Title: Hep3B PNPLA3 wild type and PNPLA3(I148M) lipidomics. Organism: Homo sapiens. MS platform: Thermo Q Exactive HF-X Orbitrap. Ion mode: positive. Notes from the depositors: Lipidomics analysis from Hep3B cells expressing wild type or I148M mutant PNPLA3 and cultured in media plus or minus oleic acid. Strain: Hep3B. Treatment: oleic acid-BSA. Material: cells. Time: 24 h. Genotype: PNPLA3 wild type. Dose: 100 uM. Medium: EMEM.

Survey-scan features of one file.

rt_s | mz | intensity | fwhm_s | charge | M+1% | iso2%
1288 | 593.5497 | 5.1e6 | 5 | 1 | 39 | -
1288 | 902.8172 | 4.8e6 | 16 | - | - | -
1288 | 836.8060 | 4.1e6 | 5 | 1 | 52 | -
1288 | 996.8941 | 3.4e6 | 7 | 1 | 69 | -
1288 | 704.6305 | 1.5e6 | 32 | - | - | -
1288 | 760.5834 | 1.4e6 | 10 | 1 | 46 | -
1288 | 565.5664 | 1.0e6 | 14 | - | - | -
1288 | 271.1513 | 1.0e6 | 11 | - | - | -
1288 | 848.7708 | 9.5e5 | 15 | - | - | -
1288 | 1742.6202 | 8.8e5 | 4 | - | - | -
1288 | 217.1045 | 8.6e5 | 15 | - | - | -
1288 | 1065.9263 | 7.6e5 | 10 | - | - | -
1288 | 875.7891 | 5.8e5 | 8 | - | - | -
1288 | 871.7723 | 5.9e6 | 5 | 1 | 58 | -
1288 | 1013.8492 | 1.9e6 | 5 | - | - | -
1288 | 565.5187 | 1.9e6 | 8 | 1 | 40 | -
1288 | 381.3513 | 1.6e6 | 5 | - | - | -
1288 | 887.7469 | 1.5e6 | 5 | 1 | 68 | -
1288 | 1317.2176 | 1.1e6 | 4 | - | - | -
1288 | 923.8462 | 1.1e6 | 5 | - | - | -
1288 | 1079.9451 | 8.7e5 | 5 | - | - | -
1288 | 680.6358 | 7.9e5 | 4 | - | - | -
1288 | 1064.9207 | 6.6e5 | 6 | - | - | -
1288 | 909.8625 | 5.4e5 | 4 | - | - | -
1289 | 1291.2027 | 4.0e6 | 4 | 1 | 102 | 42
1289 | 707.6054 | 1.3e6 | 15 | 1 | 55 | -
1289 | 391.2839 | 1.2e6 | 14 | - | - | -
1289 | 352.2456 | 8.2e5 | 24 | - | - | -
1289 | 512.3002 | 7.4e5 | 13 | - | - | -
1289 | 1022.9099 | 6.5e5 | 5 | - | - | -
1290 | 1381.2496 | 4.4e6 | 4 | 1 | 109 | 53
1290 | 749.6207 | 3.5e6 | 4 | - | - | -
1290 | 657.5928 | 3.2e6 | 225 | - | - | -
1290 | 989.8473 | 2.3e6 | 6 | - | - | -
1290 | 313.1430 | 1.0e6 | 14 | - | - | -
1291 | 683.6076 | 4.8e6 | 32 | 1 | 58 | -
1291 | 665.5980 | 4.4e6 | 35 | - | - | -
1291 | 699.6027 | 3.7e6 | 30 | - | - | -
1291 | 727.6380 | 1.3e6 | 5 | - | - | -
1291 | 1023.9078 | 9.7e5 | 5 | - | - | -
1291 | 663.6393 | 9.3e5 | 39 | - | - | -
1292 | 1000.9241 | 4.0e6 | 6 | 1 | 60 | -
1292 | 999.9088 | 3.0e6 | 6 | - | - | -
1292 | 1925.7391 | 2.6e6 | 4 | 1 | 93 | 108
1292 | 1905.6862 | 2.4e6 | 5 | 1 | 47 | -
1292 | 998.9070 | 2.4e6 | 7 | - | - | -
1292 | 239.7149 | 2.4e6 | 6 | - | - | -
1292 | 239.7223 | 1.9e6 | 6 | - | - | -
1292 | 941.8518 | 1.8e6 | 5 | - | - | -
1292 | 959.4217 | 1.7e6 | 4 | - | - | -
1292 | 239.9657 | 1.6e6 | 6 | - | - | -
1292 | 600.4674 | 1.3e6 | 19 | - | - | -
1293 | 556.4414 | 1.3e6 | 21 | - | - | -
1293 | 637.6237 | 1.3e6 | 15 | - | - | -
1294 | 1659.4930 | 5.9e6 | 5 | 1 | 135 | 77
1294 | 1878.6809 | 2.0e6 | 4 | 1 | 162 | -
1294 | 208.2977 | 1.4e6 | 4 | - | - | -
1294 | 208.4092 | 1.2e6 | 5 | - | - | -
1295 | 214.4637 | 3.5e6 | 5 | - | - | -
1295 | 233.2112 | 1.7e6 | 6 | - | - | -
1295 | 658.5954 | 1.7e6 | 30 | - | - | -
1295 | 205.2956 | 1.3e6 | 4 | - | - | -
1295 | 233.4688 | 1.3e6 | 5 | - | - | -
1295 | 512.4153 | 8.6e5 | 23 | - | - | -
1296 | 974.9078 | 3.7e6 | 5 | 1 | 61 | 26
1296 | 924.5949 | 3.6e6 | 5 | - | - | -
1296 | 941.2436 | 3.5e6 | 5 | - | - | -
1296 | 925.5855 | 2.6e6 | 4 | - | - | -
1296 | 942.2619 | 2.3e6 | 7 | - | - | -
1296 | 233.2182 | 1.7e6 | 6 | - | - | -
1296 | 205.4069 | 1.5e6 | 5 | - | - | -
1296 | 233.4622 | 1.3e6 | 5 | - | - | -
1296 | 205.5186 | 1.1e6 | 5 | - | - | -
1296 | 302.7902 | 1.0e6 | 19 | - | - | -
1296 | 584.4729 | 1.0e6 | 44 | - | - | -
1297 | 953.7930 | 5.5e6 | 6 | 1 | 77 | 36
1297 | 1852.6470 | 3.0e6 | 5 | 1 | 101 | 73
1297 | 282.2788 | 1.2e6 | 22 | - | - | -
1297 | 615.4875 | 9.9e5 | 8 | - | - | -
1298 | 956.8635 | 3.7e6 | 7 | 1 | 68 | -
1298 | 1826.6280 | 2.3e6 | 4 | 1 | 137 | -
1298 | 226.9647 | 1.1e6 | 5 | - | - | -
1298 | 688.5209 | 6.9e5 | 6 | - | - | -
1298 | 1800.6275 | 1.8e6 | 4 | 1 | 149 | 104
1299 | 927.7755 | 5.6e6 | 6 | 1 | 64 | 29
1299 | 914.8836 | 4.1e6 | 4 | 1 | 65 | -
1299 | 898.9167 | 3.7e6 | 5 | 1 | 73 | -
1299 | 226.7075 | 1.1e6 | 5 | - | - | -
1299 | 496.4207 | 1.1e6 | 124 | - | - | -
1299 | 226.7141 | 9.7e5 | 5 | - | - | -
1299 | 394.3521 | 9.2e5 | 9 | - | - | -
1299 | 537.5351 | 8.0e5 | 6 | - | - | -
1299 | 746.5624 | 6.5e5 | 5 | - | - | -
1300 | 949.8962 | 2.8e6 | 5 | - | - | -
1300 | 526.4312 | 1.8e6 | 224 | - | - | -
1300 | 565.5657 | 1.1e6 | 16 | - | - | -
1300 | 234.0967 | 1.0e6 | 4 | - | - | -
1300 | 732.5486 | 9.3e5 | 6 | - | - | -
1300 | 970.8773 | 6.8e5 | 4 | - | - | -
1300 | 204.0976 | 6.8e5 | 4 | - | - | -
1300 | 708.6073 | 5.8e5 | 5 | - | - | -
1301 | 1744.6340 | 5.4e6 | 4 | - | - | -
1301 | 901.7620 | 5.1e6 | 4 | 1 | 65 | -
1301 | 937.8636 | 3.7e6 | 4 | - | - | -
1301 | 551.5030 | 2.6e6 | 4 | - | - | -
1301 | 967.8788 | 2.1e6 | 40 | - | - | -
1301 | 888.5261 | 1.3e6 | 4 | - | - | -
1301 | 338.3413 | 1.2e6 | 29 | - | - | -
1301 | 873.2377 | 1.2e6 | 4 | - | - | -
1301 | 313.1429 | 1.0e6 | 7 | - | - | -
1301 | 717.6145 | 8.9e5 | 5 | - | - | -
1301 | 931.8496 | 8.6e5 | 4 | - | - | -
1301 | 218.2113 | 5.5e5 | 4 | - | - | -
1302 | 438.3788 | 9.7e5 | 205 | - | - | -
1302 | 851.7865 | 9.4e5 | 4 | - | - | -
1302 | 1027.9111 | 8.9e5 | 4 | - | - | -
1303 | 680.6334 | 3.3e6 | 5 | - | - | -
1303 | 758.6805 | 3.0e6 | 4 | - | - | -
1303 | 663.6079 | 2.5e6 | 4 | 1 | 55 | -
1303 | 759.6762 | 2.5e6 | 11 | 1 | 48 | -
1303 | 381.3513 | 1.7e6 | 11 | - | - | -
1303 | 384.3699 | 1.0e6 | 6 | - | - | -
1304 | 1331.2254 | 3.4e6 | 6 | 1 | 73 | -
1304 | 1316.2948 | 3.4e6 | 4 | 1 | 85 | -
1304 | 644.4941 | 1.0e6 | 76 | - | - | -
1305 | 1309.2500 | 7.2e6 | 5 | 1 | 109 | 58
1305 | 674.6707 | 4.8e6 | 5 | - | - | -
1305 | 746.6568 | 3.8e6 | 13 | - | - | -
1305 | 247.2417 | 7.8e6 | 6 | 1 | 16 | -
1305 | 229.1949 | 7.5e6 | 6 | 1 | 21 | -
1305 | 203.1793 | 6.4e6 | 6 | 1 | 16 | -
1305 | 201.1637 | 6.1e6 | 6 | 1 | 22 | -
1305 | 217.1949 | 5.3e6 | 6 | 1 | 19 | 22
1305 | 651.6065 | 3.1e6 | 6 | 1 | 57 | -
1305 | 299.2731 | 2.9e6 | 6 | 1 | 26 | -
1305 | 205.1949 | 2.4e6 | 6 | - | - | -
1305 | 235.2418 | 2.2e6 | 6 | - | - | -
1305 | 219.7604 | 1.8e6 | 6 | - | - | -
1305 | 255.2104 | 1.7e6 | 6 | - | - | -
1305 | 737.6950 | 1.6e6 | 6 | - | - | -
1305 | 219.6492 | 1.5e6 | 5 | - | - | -
1305 | 231.2105 | 1.5e6 | 6 | - | - | -
1305 | 386.3775 | 1.4e6 | 6 | - | - | -
1305 | 219.8722 | 1.4e6 | 6 | - | - | -
1305 | 658.6501 | 1.2e6 | 5 | - | - | -
1305 | 1352.2942 | 1.0e6 | 7 | 1 | 109 | -
1307 | 273.2573 | 7.6e6 | 6 | 1 | 31 | -
1307 | 233.2262 | 6.9e6 | 6 | 1 | 20 | -
1307 | 219.2106 | 5.0e6 | 6 | 1 | 22 | -
1307 | 367.2871 | 4.3e6 | 6 | - | - | -
1307 | 371.4329 | 4.2e6 | 6 | - | - | -
1307 | 313.2884 | 3.9e6 | 6 | 1 | 32 | -
1307 | 245.2262 | 3.9e6 | 6 | 1 | 28 | -
1307 | 261.2574 | 3.8e6 | 7 | - | - | -
1307 | 327.3043 | 3.0e6 | 5 | - | - | -
1307 | 214.4669 | 2.9e6 | 18 | - | - | -
1307 | 285.2573 | 2.8e6 | 6 | - | - | -
1307 | 221.2262 | 2.4e6 | 6 | - | - | -
1307 | 664.4565 | 2.2e6 | 22 | - | - | -
1307 | 249.2573 | 1.7e6 | 6 | - | - | -
1307 | 207.2105 | 1.6e6 | 6 | - | - | -
1307 | 372.4456 | 1.3e6 | 8 | - | - | -
1307 | 262.2607 | 1.2e6 | 6 | - | - | -
1307 | 241.1950 | 1.1e6 | 6 | - | - | -
1307 | 302.7944 | 8.9e5 | 6 | - | - | -
1307 | 218.9776 | 2.6e6 | 6 | - | - | -
1307 | 725.6876 | 2.3e6 | 63 | - | - | -
1307 | 219.0892 | 2.2e6 | 5 | - | - | -
1307 | 218.8662 | 2.1e6 | 5 | 3 | 57 | -
1307 | 1060.9266 | 1.3e6 | 6 | - | - | -
1307 | 271.2415 | 1.2e6 | 6 | - | - | -
1307 | 219.0956 | 1.1e6 | 4 | - | - | -
1307 | 218.9841 | 9.3e5 | 5 | - | - | -
1307 | 218.8725 | 7.8e5 | 5 | - | - | -
1308 | 1345.2501 | 5.9e6 | 7 | 1 | 115 | 68
1308 | 1324.1820 | 4.4e6 | 6 | 1 | 98 | -
1308 | 673.5882 | 2.9e6 | 8 | 1 | 58 | -
1308 | 951.8353 | 1.0e6 | 4 | - | - | -
1308 | 689.5626 | 9.4e5 | 4 | - | - | -
1308 | 512.4158 | 9.2e5 | 4 | - | - | -
1309 | 694.6494 | 7.0e6 | 5 | 1 | 65 | -
1309 | 1027.9113 | 1.1e6 | 6 | 1 | 90 | -
1309 | 890.8529 | 9.8e5 | 8 | - | - | -
1309 | 681.4839 | 8.3e5 | 9 | - | - | -
1310 | 1333.2481 | 4.5e6 | 4 | 1 | 103 | 50
1310 | 998.9100 | 3.5e6 | 4 | 1 | 62 | -
1310 | 1276.1913 | 1.9e6 | 4 | 1 | 105 | -
1310 | 905.8342 | 8.3e5 | 6 | - | - | -
1310 | 930.8486 | 7.7e5 | 6 | - | - | -
1310 | 874.7862 | 5.5e5 | 5 | - | - | -
1311 | 1300.2620 | 4.5e6 | 4 | 1 | 99 | 54
1311 | 419.3152 | 3.4e6 | 11 | 1 | 31 | -
1311 | 391.2837 | 1.6e6 | 30 | - | - | -
1311 | 925.8182 | 9.6e5 | 4 | - | - | -
1311 | 1005.8576 | 9.1e5 | 8 | - | - | -
1312 | 1036.9252 | 7.0e6 | 8 | 1 | 75 | -
1312 | 663.4530 | 4.2e6 | 17 | - | - | -
1312 | 1272.1548 | 3.2e6 | 4 | 1 | 97 | 45
1313 | 301.2887 | 4.5e6 | 5 | 1 | 24 | -
1313 | 1897.7454 | 4.5e6 | 4 | 1 | 66 | 37
1313 | 1034.9103 | 2.7e6 | 5 | 1 | 87 | -
1313 | 1290.2095 | 2.3e6 | 4 | 1 | 120 | 66
1313 | 210.3059 | 2.2e6 | 4 | - | - | -
1313 | 864.8382 | 2.0e6 | 6 | 1 | 55 | -
1313 | 210.4175 | 1.6e6 | 4 | - | - | -
1313 | 1033.9690 | 1.6e6 | 4 | - | - | -
1313 | 210.1945 | 1.6e6 | 4 | - | - | -
1313 | 1937.7763 | 1.2e6 | 4 | 1 | 76 | -
1313 | 726.6912 | 1.1e6 | 24 | - | - | -
1313 | 665.6244 | 1.0e6 | 4 | - | - | -
1313 | 210.3122 | 9.8e5 | 4 | - | - | -
1313 | 452.3941 | 8.9e5 | 8 | - | - | -
1313 | 591.5705 | 7.5e5 | 4 | - | - | -
1313 | 509.4745 | 5.7e5 | 6 | - | - | -
1314 | 751.6362 | 3.0e6 | 5 | 1 | 69 | -
1314 | 729.6593 | 2.6e6 | 197 | - | - | -
1314 | 1896.7461 | 2.4e6 | 4 | - | - | -
1314 | 1411.2951 | 1.6e6 | 4 | 1 | 109 | 76
1314 | 1313.1935 | 1.0e6 | 4 | - | - | -
1314 | 1997.8552 | 9.4e5 | 3 | - | - | -
1314 | 851.7880 | 8.8e5 | 8 | - | - | -
1314 | 773.6911 | 8.0e5 | 4 | - | - | -
1314 | 403.2324 | 7.5e5 | 12 | - | - | -
1314 | 1008.8943 | 1.9e6 | 4 | 1 | 52 | -
1314 | 680.4798 | 1.8e6 | 18 | - | - | -
1314 | 338.3415 | 1.3e6 | 192 | - | - | -
1314 | 571.4605 | 7.2e5 | 22 | - | - | -
1315 | 1716.5612 | 3.1e6 | 4 | - | - | -
1315 | 969.8862 | 1.3e6 | 5 | 1 | 50 | -
1315 | 979.8899 | 1.3e6 | 4 | - | - | -
1315 | 1349.2683 | 6.8e5 | 9 | - | - | -
1316 | 603.5339 | 8.0e6 | 5 | 1 | 43 | 16
1316 | 1007.8403 | 6.5e6 | 5 | 1 | 80 | 44
1316 | 977.9081 | 4.6e6 | 5 | - | - | -
1316 | 996.0380 | 4.4e6 | 5 | - | - | -
1316 | 978.8986 | 3.3e6 | 5 | - | - | -
1316 | 1028.9570 | 3.2e6 | 4 | 1 | 91 | -
1316 | 997.0541 | 2.9e6 | 5 | 1 | 46 | -
1316 | 1027.9384 | 1.9e6 | 4 | - | - | -
1316 | 1026.9408 | 1.8e6 | 5 | - | - | -
1316 | 246.7225 | 1.8e6 | 4 | - | - | -
1316 | 246.7304 | 1.5e6 | 5 | - | - | -
1316 | 246.9737 | 1.1e6 | 4 | - | - | -
1316 | 246.9809 | 8.6e5 | 4 | - | - | -
1316 | 659.5131 | 6.5e5 | 8 | - | - | -
1316 | 420.3321 | 5.8e5 | 20 | - | - | -
1317 | 214.4641 | 2.3e6 | 13 | - | - | -
1317 | 702.5383 | 8.9e5 | 192 | - | - | -
1317 | 701.6549 | 8.3e5 | 7 | - | - | -
1318 | 1016.9196 | 7.5e6 | 8 | 1 | 82 | -
1318 | 577.5185 | 6.8e6 | 5 | 1 | 44 | -
1318 | 952.2447 | 3.6e6 | 4 | - | - | -
1318 | 969.6617 | 3.6e6 | 5 | - | - | -
1318 | 953.2353 | 2.3e6 | 5 | - | - | -
1318 | 970.6784 | 2.3e6 | 4 | - | - | -
1318 | 1909.7148 | 1.5e6 | 4 | - | - | -
1318 | 659.5978 | 1.3e6 | 9 | - | - | -
1318 | 240.2188 | 1.2e6 | 6 | - | - | -
1318 | 218.2113 | 1.1e6 | 6 | - | - | -
1318 | 204.0978 | 9.5e5 | 22 | - | - | -
1318 | 240.4701 | 8.9e5 | 6 | - | - | -
1318 | 240.4768 | 8.7e5 | 5 | - | - | -
1318 | 394.3523 | 8.5e5 | 44 | - | - | -
1318 | 512.3008 | 7.8e5 | 187 | - | - | -
1318 | 302.7888 | 7.4e5 | 9 | - | - | -
1318 | 686.6556 | 7.4e5 | 20 | - | - | -
1319 | 981.8237 | 5.6e6 | 7 | 1 | 65 | 23
1319 | 1335.2647 | 1.5e6 | 4 | - | - | -
1319 | 240.2261 | 9.8e5 | 7 | - | - | -
1320 | 1877.7411 | 3.1e6 | 6 | 1 | 129 | 87
1320 | 1322.2529 | 2.5e6 | 4 | 1 | 44 | 44
1320 | 668.6167 | 2.0e6 | 184 | - | - | -
1320 | 1295.2347 | 1.6e6 | 4 | 1 | 108 | -
1320 | 700.6067 | 1.5e6 | 191 | - | - | -
1320 | 551.5031 | 1.4e6 | 5 | 1 | 42 | -
1320 | 1311.2580 | 1.2e6 | 4 | - | - | -
1320 | 633.5816 | 1.2e6 | 7 | - | - | -
1320 | 1599.4963 | 1.1e6 | 4 | 1 | 127 | -
1320 | 371.3671 | 1.1e6 | 4 | - | - | -
1320 | 931.8511 | 7.8e5 | 17 | - | - | -
1320 | 615.4869 | 5.8e5 | 39 | - | - | -
1321 | 1321.2485 | 1.8e6 | 6 | - | - | -
1321 | 600.4681 | 1.0e6 | 193 | - | - | -
1321 | 579.5327 | 9.5e5 | 11 | - | - | -
1321 | 1017.8780 | 7.6e5 | 7 | - | - | -
1321 | 852.7980 | 7.3e5 | 16 | - | - | -
1322 | 665.5982 | 3.5e6 | 187 | 1 | 62 | -
1322 | 725.6085 | 8.5e5 | 66 | - | - | -
1322 | 1411.2964 | 7.4e5 | 4 | - | - | -
1322 | 786.6003 | 7.0e5 | 22 | - | - | -
1322 | 408.3682 | 6.2e5 | 64 | - | - | -
1322 | 665.6548 | 3.8e6 | 192 | - | - | -
1322 | 639.5822 | 8.7e5 | 189 | - | - | -
1322 | 628.4994 | 7.2e5 | 192 | 1 | 47 | -
1323 | 703.6259 | 5.9e6 | 194 | - | - | -
1323 | 683.6084 | 3.9e6 | 192 | - | - | -
1323 | 955.8085 | 3.3e6 | 6 | 1 | 63 | 37
1323 | 384.3256 | 1.1e6 | 189 | 1 | 39 | -
1323 | 935.7725 | 9.8e5 | 7 | - | - | -
1323 | 930.8479 | 9.3e5 | 18 | - | - | -
1323 | 926.5808 | 8.3e5 | 8 | - | - | -
1323 | 943.2907 | 7.8e5 | 8 | - | - | -
1323 | 935.9716 | 7.1e5 | 4 | - | - | -
1323 | 246.2426 | 5.4e5 | 27 | - | - | -
1324 | 991.9123 | 2.9e6 | 6 | 1 | 55 | -
1324 | 798.7123 | 2.6e6 | 4 | 1 | 57 | 19
1324 | 850.7850 | 1.5e6 | 22 | 1 | 64 | -
1324 | 1851.7261 | 1.4e6 | 6 | 1 | 160 | 97
1324 | 760.5836 | 1.2e6 | 189 | - | - | -
1324 | 905.8339 | 1.2e6 | 14 | 1 | 48 | -
1324 | 1027.9142 | 8.6e5 | 4 | - | - | -
1324 | 849.7736 | 6.6e5 | 14 | - | - | -
1325 | 1038.9407 | 5.7e6 | 8 | 1 | 70 | -
1325 | 1064.9575 | 4.1e6 | 8 | 1 | 84 | -
1325 | 635.5971 | 3.2e6 | 6 | 1 | 46 | -
1325 | 1826.7145 | 1.3e6 | 3 | 1 | 61 | -
1325 | 607.5657 | 1.2e6 | 5 | 1 | 40 | -
1325 | 282.2790 | 1.1e6 | 193 | - | - | -
1325 | 575.5031 | 8.3e5 | 10 | - | - | -
1325 | 760.6940 | 7.6e5 | 6 | - | - | -
1325 | 708.6087 | 7.1e5 | 62 | - | - | -
1325 | 688.5206 | 6.5e5 | 104 | - | - | -
1325 | 383.3304 | 5.5e5 | 8 | - | - | -
1326 | 913.8194 | 5.2e6 | 5 | 1 | 66 | 24
1326 | 929.7918 | 1.4e6 | 5 | 1 | 56 | 35
1326 | 690.6479 | 6.4e5 | 6 | - | - | -
1326 | 994.9154 | 5.5e5 | 11 | 1 | 81 | -
1327 | 1005.8836 | 3.1e6 | 4 | 1 | 61 | 20
1327 | 1056.9508 | 1.0e6 | 5 | 1 | 80 | 36
1327 | 549.4870 | 9.5e5 | 5 | 1 | 50 | -
1327 | 1050.9433 | 5.8e5 | 7 | 1 | 81 | -
1327 | 1043.9437 | 5.6e5 | 4 | - | - | -
1328 | 1027.9415 | 2.0e6 | 6 | 1 | 70 | 33
1328 | 1021.8563 | 8.1e5 | 5 | 1 | 86 | -
1328 | 874.7854 | 6.2e5 | 26 | - | - | -
1329 | 1295.2339 | 1.6e6 | 4 | 1 | 105 | 65
1329 | 352.2456 | 8.5e5 | 173 | - | - | -
1329 | 979.8664 | 3.7e6 | 8 | 1 | 55 | 22
1329 | 1030.9371 | 1.5e6 | 7 | 1 | 61 | 29
1329 | 995.8402 | 1.1e6 | 8 | 1 | 57 | -
1329 | 717.6132 | 1.1e6 | 21 | - | - | -
1329 | 1361.2828 | 7.6e5 | 3 | - | - | -
1330 | 1026.9415 | 1.3e6 | 7 | - | - | -
1331 | 953.8509 | 1.3e6 | 10 | - | - | -
1332 | 1090.9735 | 3.9e6 | 5 | 1 | 78 | 30
1332 | 968.8867 | 1.5e6 | 28 | 1 | 58 | -
1332 | 1024.9255 | 7.4e5 | 11 | 1 | 81 | -
1333 | 675.6270 | 8.6e5 | 9 | 1 | 59 | -
1334 | 273.1847 | 9.8e5 | 20 | - | - | -
1334 | 256.2634 | 9.5e5 | 193 | - | - | -
1334 | 681.4838 | 6.2e5 | 177 | - | - | -
1335 | 1380.2476 | 3.7e6 | 5 | 1 | 99 | 50
1335 | 918.8842 | 2.5e6 | 7 | 1 | 67 | 21
1335 | 257.2262 | 1.4e6 | 5 | - | - | -
1335 | 752.6912 | 9.9e5 | 5 | 1 | 60 | -
1335 | 723.5107 | 9.4e5 | 46 | 1 | 62 | -
1335 | 942.8840 | 5.9e5 | 5 | - | - | -
1336 | 1047.9828 | 3.3e6 | 5 | 1 | 75 | 28
1336 | 1349.2803 | 2.3e6 | 6 | 1 | 105 | 54
1336 | 243.2107 | 1.8e6 | 5 | 1 | 18 | -
1336 | 1358.2699 | 1.7e6 | 5 | 1 | 120 | 59
1336 | 723.6776 | 1.7e6 | 6 | 1 | 49 | -
1336 | 287.2732 | 1.3e6 | 5 | - | - | -
1336 | 215.1793 | 1.1e6 | 5 | - | - | -
1336 | 259.2418 | 9.5e5 | 5 | - | - | -
1336 | 954.8542 | 8.9e5 | 9 | - | - | -
1336 | 247.2417 | 8.5e5 | 5 | - | - | -
1336 | 1397.2329 | 7.4e5 | 4 | - | - | -
1336 | 273.2574 | 7.3e5 | 5 | - | - | -
1336 | 229.1950 | 7.0e5 | 5 | - | - | -
1336 | 233.2263 | 7.0e5 | 5 | - | - | -
1336 | 219.2106 | 6.3e5 | 5 | - | - | -
1337 | 619.6013 | 1.9e6 | 5 | 1 | 37 | -
1337 | 666.6583 | 1.7e6 | 189 | - | - | -
1337 | 722.6812 | 1.5e6 | 7 | - | - | -
1337 | 747.6604 | 1.3e6 | 180 | - | - | -
1337 | 1062.9406 | 1.0e6 | 4 | 1 | 72 | -
1337 | 679.6353 | 1.0e6 | 8 | 1 | 50 | -
1337 | 481.4435 | 5.7e5 | 25 | - | - | -
1338 | 892.8686 | 6.3e6 | 5 | 1 | 56 | 22
1338 | 1693.5761 | 2.4e6 | 5 | 1 | 149 | 90
1338 | 1401.3122 | 1.6e6 | 8 | 1 | 115 | 83
1338 | 1024.4626 | 1.0e6 | 6 | 1 | 96 | -
1339 | 922.8785 | 7.9e6 | 5 | 1 | 58 | 17
1339 | 1070.9683 | 5.6e6 | 5 | 1 | 84 | 31
1339 | 715.6600 | 5.2e6 | 6 | 1 | 51 | 16
1339 | 1035.8722 | 5.0e6 | 5 | 1 | 63 | 27
1339 | 748.6962 | 1.8e6 | 6 | 1 | 66 | -
1339 | 1005.5587 | 1.4e6 | 5 | - | - | -
1339 | 593.5872 | 1.2e6 | 8 | 1 | 47 | -
1339 | 1006.5482 | 1.1e6 | 5 | - | - | -
1339 | 214.4653 | 9.8e5 | 5 | - | - | -
1339 | 1055.9706 | 9.7e5 | 4 | - | - | -
1339 | 253.7306 | 7.5e5 | 4 | - | - | -
1339 | 253.9816 | 5.5e5 | 4 | - | - | -
1340 | 1056.9879 | 2.0e6 | 4 | 1 | 54 | -
1340 | 1985.8389 | 1.9e6 | 4 | 1 | 149 | -
1340 | 1066.9636 | 1.5e6 | 6 | - | - | -
1340 | 605.5495 | 1.0e6 | 7 | - | - | -
1340 | 1667.5586 | 8.6e5 | 5 | 1 | 122 | 60
